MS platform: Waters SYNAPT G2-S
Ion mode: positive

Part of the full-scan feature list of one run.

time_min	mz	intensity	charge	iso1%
3.50	178.085	7.7e2	-	-
3.50	328.210	6.5e2	-	-
3.50	302.148	6.4e2	-	-
3.50	211.108	6.4e2	-	-
3.50	223.143	5.6e2	-	-
3.53	229.154	1.7e3	1	21
3.53	189.052	1.3e3	-	-
3.53	285.143	1.3e3	-	-
3.53	687.198	1.1e3	-	-
3.53	507.110	6.0e2	-	-
3.53	220.061	5.9e2	-	-
3.55	154.086	1.3e3	-	-
3.55	216.123	1.0e3	-	-
3.55	224.127	8.8e2	-	-
3.55	343.147	7.0e2	-	-
3.55	234.133	6.4e2	-	-
3.55	191.142	5.5e2	-	-
3.55	181.104	5.4e2	-	-
3.56	194.103	1.5e3	-	-
3.56	154.122	1.1e3	-	-
3.56	244.101	7.7e2	-	-
3.56	309.108	5.3e2	-	-
3.58	107.049	9.5e2	-	-
3.58	441.113	7.2e2	-	-
3.58	308.103	6.8e2	-	-
3.58	256.068	5.8e2	-	-
3.58	264.053	5.7e2	-	-
3.58	213.086	5.4e2	-	-
3.60	383.111	2.3e3	1	21
3.60	123.044	1.4e3	-	-
3.60	457.087	9.1e2	-	-
3.60	419.132	7.6e2	-	-
3.60	183.193	5.7e2	-	-
3.60	267.100	5.4e2	-	-
3.60	338.168	5.4e2	-	-
3.60	119.049	5.2e2	-	-
3.62	503.115	2.8e3	-	-
3.62	273.075	1.8e3	-	-
3.62	266.149	1.6e3	1	22
3.62	281.147	8.8e2	-	-
3.62	305.161	8.7e2	-	-
3.62	449.105	8.3e2	-	-
3.62	282.144	8.3e2	-	-
3.62	259.164	7.1e2	-	-
3.63	237.148	2.3e3	-	-
3.63	268.116	1.2e3	-	-
3.63	199.063	5.5e2	-	-
3.65	269.149	9.2e2	-	-
3.65	236.055	7.1e2	-	-
3.65	182.117	6.6e2	-	-
3.67	297.144	8.1e2	-	-
3.68	137.071	9.0e2	-	-
3.68	553.293	9.0e2	1	28
3.68	324.226	5.4e2	-	-
3.70	285.119	6.8e2	-	-
3.70	158.459	6.6e2	-	-
3.70	158.446	5.9e2	-	-
3.70	190.051	5.5e2	-	-
3.70	158.374	5.4e2	-	-
3.72	223.132	7.5e2	-	-
3.72	302.150	6.4e2	-	-
3.72	138.102	5.9e2	-	-
3.74	273.048	6.5e2	-	-
3.74	160.096	6.0e2	-	-
3.75	198.072	7.7e2	-	-
3.77	285.123	6.3e2	-	-
3.80	281.166	8.6e2	-	-
3.80	158.080	8.5e2	-	-
3.80	114.091	7.9e2	-	-
3.80	244.097	6.1e2	-	-
3.80	151.038	6.0e2	-	-
3.82	144.081	2.7e3	-	-
3.82	256.103	2.4e3	1	17
3.82	217.098	9.9e2	-	-
3.82	158.410	5.3e2	-	-
3.83	162.055	1.8e3	-	-
3.83	423.162	9.9e2	1	21
3.85	179.045	6.0e2	-	-
3.87	181.086	2.2e3	1	11
3.87	209.055	2.1e3	-	-
3.87	237.148	2.0e3	1	20
3.87	267.058	1.3e3	-	-
3.87	135.080	1.1e3	-	-
3.87	112.112	9.8e2	-	-
3.87	154.061	9.7e2	-	-
3.88	191.045	1.1e3	-	-
3.88	149.059	9.8e2	-	-
3.88	155.045	6.8e2	-	-
3.88	761.214	5.8e2	-	-
3.88	275.108	5.6e2	-	-
3.90	686.206	9.5e2	-	-
3.90	111.063	5.3e2	-	-
3.92	433.111	1.6e3	-	-
3.92	103.054	9.4e2	-	-
3.92	167.070	7.7e2	-	-
3.92	471.068	5.8e2	-	-
3.92	411.197	5.7e2	-	-
3.94	310.164	7.3e2	-	-
3.94	144.396	6.1e2	-	-
3.94	258.084	5.3e2	-	-
